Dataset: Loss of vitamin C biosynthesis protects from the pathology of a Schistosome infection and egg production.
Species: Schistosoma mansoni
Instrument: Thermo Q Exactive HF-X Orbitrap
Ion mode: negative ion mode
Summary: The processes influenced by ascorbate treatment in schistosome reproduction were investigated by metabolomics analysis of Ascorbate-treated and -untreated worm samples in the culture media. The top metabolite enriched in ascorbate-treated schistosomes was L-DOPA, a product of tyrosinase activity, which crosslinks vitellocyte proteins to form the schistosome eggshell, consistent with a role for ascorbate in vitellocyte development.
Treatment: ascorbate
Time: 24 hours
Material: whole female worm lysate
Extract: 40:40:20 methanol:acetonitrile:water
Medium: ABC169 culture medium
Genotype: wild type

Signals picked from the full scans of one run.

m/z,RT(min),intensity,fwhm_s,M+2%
134.036,2.78,9.0e5,6,-
315.082,2.78,8.9e5,5,-
450.299,2.78,7.6e5,6,-
883.536,2.78,7.0e5,5,-
229.156,2.78,6.5e5,38,-
223.978,2.78,6.5e5,6,-
500.278,2.78,6.4e5,5,-
504.309,2.78,6.4e5,5,-
466.330,2.78,5.6e5,7,-
181.054,2.78,5.4e5,3,-
184.002,2.78,5.1e5,5,-
526.294,2.78,5.0e5,5,-
299.114,2.78,4.5e5,6,-
203.093,2.78,4.4e5,15,-
833.518,2.78,3.8e5,5,-
164.035,2.78,3.7e5,6,-
524.278,2.78,3.5e5,3,-
203.129,2.78,3.4e5,23,-
201.077,2.78,3.3e5,15,-
534.356,2.78,3.2e5,6,-
263.094,2.78,3.1e5,5,-
177.041,2.78,3.0e5,6,-
494.325,2.78,2.9e5,6,-
656.394,2.78,2.2e5,6,-
540.367,2.78,1.9e5,7,-
225.976,2.78,1.8e5,19,-
300.492,2.78,1.7e5,44,-
125.061,2.78,1.7e5,15,-
578.346,2.78,1.6e5,7,-
77.828,2.78,1.5e5,30,-
478.294,2.79,1.3e6,5,-
107.050,2.79,1.3e6,7,-
462.177,2.79,1.1e6,6,-
159.030,2.79,9.9e5,18,-
362.101,2.79,7.4e5,5,-
206.082,2.79,6.1e5,6,-
243.078,2.79,5.8e5,7,-
275.104,2.79,4.8e5,7,-
226.120,2.79,4.5e5,5,-
422.268,2.79,4.0e5,6,-
438.299,2.79,4.0e5,6,-
408.252,2.79,3.9e5,5,-
409.236,2.79,3.0e5,14,-
261.088,2.79,2.4e5,10,-
226.018,2.79,2.2e5,8,-
584.357,2.79,1.9e5,10,-
163.061,2.79,1.4e5,18,-
836.546,2.81,1.1e6,9,-
619.289,2.81,9.4e5,15,-
810.530,2.81,9.0e5,9,-
834.530,2.81,6.6e5,9,-
625.336,2.81,6.3e5,8,-
125.036,2.81,5.0e5,7,-
145.051,2.81,4.1e5,46,-
225.426,2.81,3.4e5,10,-
165.056,2.81,3.2e5,7,-
179.056,2.81,2.7e5,24,-
169.017,2.81,2.4e5,14,-
184.984,2.81,2.3e5,14,-
136.991,2.81,2.3e5,8,-
435.252,2.81,1.8e5,14,-
175.061,2.81,1.3e5,30,-
838.562,2.83,1.5e6,10,-
868.608,2.83,2.9e5,7,-
822.566,2.83,2.9e5,6,-
437.267,2.83,2.4e5,10,-
742.467,2.83,1.7e5,11,-
94.997,2.83,1.4e5,7,-
130.944,2.83,1.4e5,6,-
179.093,2.85,4.9e5,15,-
135.037,2.85,4.1e5,8,-
111.009,2.85,3.4e5,96,-
122.025,2.85,3.3e5,14,-
118.059,2.85,3.0e5,43,-
105.019,2.85,1.7e5,25,-
572.299,2.85,1.7e5,8,-
351.221,2.85,1.6e5,16,-
120.035,2.87,6.4e5,35,-
135.055,2.87,4.0e5,13,-
136.948,2.87,1.5e5,40,-
242.967,2.87,1.3e5,32,-
248.008,2.87,1.3e5,10,-
249.585,2.87,1.2e5,14,-
155.037,2.87,1.0e5,14,-
147.030,2.87,8.5e4,6,-
156.999,2.89,3.2e5,22,-
156.005,2.89,2.6e5,34,-
106.981,2.89,2.2e5,9,-
139.938,2.89,2.2e5,40,-
866.592,2.89,1.9e5,27,-
153.067,2.89,1.7e5,7,-
119.071,2.91,2.2e5,17,-
201.125,2.91,1.7e5,20,-
271.105,2.91,1.6e5,39,-
224.104,2.91,9.9e4,14,-
140.986,2.91,9.9e4,9,-
79.957,2.93,2.6e5,18,-
187.109,2.95,3.8e5,33,-
249.136,2.95,3.5e5,17,-
138.056,2.95,1.8e5,13,-
